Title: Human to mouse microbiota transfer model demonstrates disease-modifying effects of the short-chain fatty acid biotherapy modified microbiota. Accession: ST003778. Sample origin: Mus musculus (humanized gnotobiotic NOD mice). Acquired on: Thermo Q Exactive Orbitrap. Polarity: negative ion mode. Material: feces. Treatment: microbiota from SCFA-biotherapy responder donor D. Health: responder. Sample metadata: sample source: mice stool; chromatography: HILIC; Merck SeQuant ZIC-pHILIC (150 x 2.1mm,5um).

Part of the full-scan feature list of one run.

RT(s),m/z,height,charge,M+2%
746,209.0909,2.5e5,-,-
747,216.0988,1.1e6,-,-
747,283.0823,4.7e5,-,-
747,173.0454,2.7e5,-,-
748,233.1029,1.5e6,-,-
748,185.0124,1.2e6,-,-
748,136.0879,1.1e6,-,-
748,242.1146,9.5e5,-,-
748,338.1105,4.9e5,-,-
748,172.0242,4.4e5,-,-
748,174.0407,3.7e5,-,-
748,341.0933,2.9e5,-,-
748,259.0937,2.8e5,-,-
749,294.9035,1.3e6,-,-
749,188.0928,4.0e5,-,-
749,401.1670,3.4e5,-,-
749,203.9971,2.7e5,-,-
750,150.0421,1.6e6,-,-
750,320.0988,8.0e5,-,-
751,180.0777,1.9e6,1,-
751,278.0881,7.9e5,-,-
751,202.0601,5.8e5,-,-
751,197.0558,3.3e5,-,-
752,200.0676,2.2e6,-,-
752,361.1257,8.3e5,-,-
752,304.0493,5.2e5,-,-
752,314.0703,4.0e5,-,-
752,679.3567,2.6e5,-,-
753,191.0196,1.5e6,-,-
753,228.0989,1.3e6,-,-
753,266.0781,9.0e5,-,-
753,261.0873,6.4e5,-,-
753,202.0356,4.9e5,-,-
753,137.0355,4.8e5,-,-
753,315.0871,4.3e5,-,-
753,242.0525,3.2e5,-,-
753,316.1515,2.6e5,-,-
753,531.1491,2.5e5,-,-
754,206.9498,2.6e6,-,-
754,236.0774,5.3e5,-,-
754,144.9576,4.9e5,-,-
754,124.0015,3.6e5,-,-
754,341.1469,3.1e5,-,-
755,200.9838,3.4e5,-,-
755,210.0879,2.9e5,-,-
755,159.0410,2.8e5,-,-
755,359.1932,2.8e5,-,-
756,292.1047,2.0e6,-,-
756,300.1202,1.2e6,-,-
756,249.0050,1.0e6,-,-
756,244.0213,6.3e5,-,-
756,174.9681,4.3e5,-,-
756,359.1205,3.7e5,-,-
756,132.5354,3.2e5,-,-
756,182.0128,3.1e5,-,-
756,220.0727,3.0e5,-,-
756,361.1618,2.9e5,-,-
756,243.0499,6.2e5,-,-
756,289.1049,5.3e5,-,-
756,288.0721,4.6e5,-,-
756,314.0864,3.1e5,-,-
756,101.9889,2.5e5,-,-
757,278.0454,6.8e5,-,-
757,257.0779,6.0e5,-,-
757,268.0825,5.4e5,-,-
757,365.1357,4.7e5,-,-
757,403.1221,4.0e5,-,-
757,377.1081,3.0e5,-,-
758,175.0723,1.2e6,-,-
758,272.9217,5.0e5,-,-
759,381.1390,1.2e6,1,-
759,158.0822,1.1e6,-,-
759,155.0019,7.6e5,-,-
759,339.0953,5.7e5,-,-
759,293.1111,5.6e5,-,-
759,160.0403,3.6e5,-,-
759,272.1335,3.3e5,-,-
759,333.0286,2.7e5,-,-
760,330.0609,2.4e6,1,-
760,250.0449,1.1e6,-,-
760,426.1262,8.6e5,-,-
760,297.1206,7.0e5,-,-
760,120.0698,6.3e5,-,-
760,356.1207,6.3e5,-,-
760,220.0826,5.5e5,-,-
760,347.1107,4.0e5,-,-
760,448.1087,3.0e5,-,-
760,165.0669,2.7e5,-,-
760,343.1626,2.6e5,-,-
760,337.1142,2.5e5,-,-
761,168.0777,1.2e6,-,-
761,321.0825,1.1e6,-,-
761,151.0611,6.4e5,-,-
761,304.0663,5.3e5,-,-
761,320.1728,4.2e5,-,-
761,287.0517,3.4e5,-,-
761,387.1117,2.5e5,-,-
762,334.8961,7.8e5,-,-
762,352.0427,6.0e5,-,-
762,272.0264,3.9e5,-,-
762,194.0821,2.8e5,-,-
762,300.0078,2.7e5,-,-
763,271.1299,2.5e6,-,-
763,286.1885,1.0e6,-,-
763,299.0863,5.7e5,-,-
763,287.0346,3.5e5,-,-
763,300.0719,3.3e5,-,-
763,385.1611,3.1e5,-,-
763,96.9882,3.0e5,-,-
763,292.1668,2.5e5,-,-
764,203.0673,1.3e6,-,-
764,154.0145,1.2e6,-,-
764,289.1403,6.3e5,-,-
764,449.1297,4.0e5,-,-
764,110.0246,3.3e5,-,-
764,252.0877,3.2e5,-,-
765,178.0720,1.8e6,-,-
765,281.0882,5.1e5,-,-
765,287.1250,4.9e5,-,-
765,234.0357,4.4e5,-,-
765,218.0545,3.8e5,-,-
765,218.1034,3.3e5,-,-
765,318.0824,2.7e5,-,-
766,140.9781,2.1e6,-,-
766,194.0434,1.3e6,-,-
766,154.0620,8.2e5,-,-
766,145.9836,5.6e5,-,-
766,367.1242,5.3e5,-,-
766,797.1543,2.6e5,-,-
766,302.0878,1.7e6,-,-
766,245.0431,1.5e6,-,-
766,199.0283,8.5e5,-,-
766,451.3286,6.5e5,-,-
766,152.0829,5.5e5,-,-
767,196.0726,1.0e6,-,-
767,312.9144,4.8e5,-,-
767,391.1356,4.2e5,-,-
767,268.9243,2.8e5,-,-
767,156.0778,2.7e5,-,-
768,122.0247,1.4e6,-,-
768,207.0508,8.7e5,-,-
768,118.0509,2.8e5,-,-
768,325.0790,2.8e5,-,-
769,296.1004,7.3e5,-,-
769,413.1303,5.6e5,-,-
769,173.0647,4.8e5,-,-
769,159.0299,3.6e5,-,-
769,225.0495,3.4e5,-,-
769,283.0918,2.9e5,-,-
769,281.0664,2.6e5,-,-
769,162.0184,2.5e5,-,-
770,167.0131,2.5e6,-,-
770,129.0193,1.3e6,-,-
770,398.0748,6.3e5,2,-
770,224.0674,3.9e5,-,-
770,357.0766,3.5e5,-,-
771,277.0927,2.6e5,-,-
771,188.9951,2.5e5,-,-
772,284.0755,7.7e5,-,-
772,513.3286,4.2e5,-,-
772,325.1163,3.0e5,-,-
772,406.0740,3.0e5,-,-
773,270.0979,3.1e5,-,-
774,258.1822,9.1e5,1,-
774,126.9049,7.9e5,-,-
774,162.0771,7.1e5,-,-
774,148.0768,5.3e5,-,-
774,228.0511,3.7e5,-,-
775,156.9430,9.9e5,-,-
775,348.0812,8.4e5,-,-
775,197.0680,4.0e5,-,-
775,539.1031,3.1e5,-,-
775,238.0932,3.1e5,-,-
776,307.0966,4.2e5,-,-
776,158.1185,5.1e5,-,-
776,189.0030,3.9e5,-,-
776,273.1210,2.8e5,-,-
777,167.0209,2.7e6,-,-
777,303.1197,2.6e6,-,-
777,330.1307,3.6e5,-,-
777,177.0667,2.7e5,-,-
777,189.9427,2.6e5,-,-
778,239.0561,1.0e6,-,-
778,185.0125,9.4e5,-,-
778,203.0518,4.0e5,-,-
778,366.1150,3.2e5,-,-
778,222.0984,2.8e5,-,-
779,213.0879,1.0e6,-,-
779,220.1190,8.1e5,-,-
779,308.0126,7.7e5,-,-
779,319.1154,6.1e5,-,-
779,280.0554,3.6e5,-,-
779,359.0902,3.5e5,-,-
779,212.0757,3.1e5,-,-
779,152.9957,2.8e5,-,-
780,267.0723,1.3e6,-,-
780,253.0930,1.3e6,-,-
780,325.1007,9.0e5,-,-
780,545.1716,8.2e5,1,-
780,288.1224,6.2e5,-,-
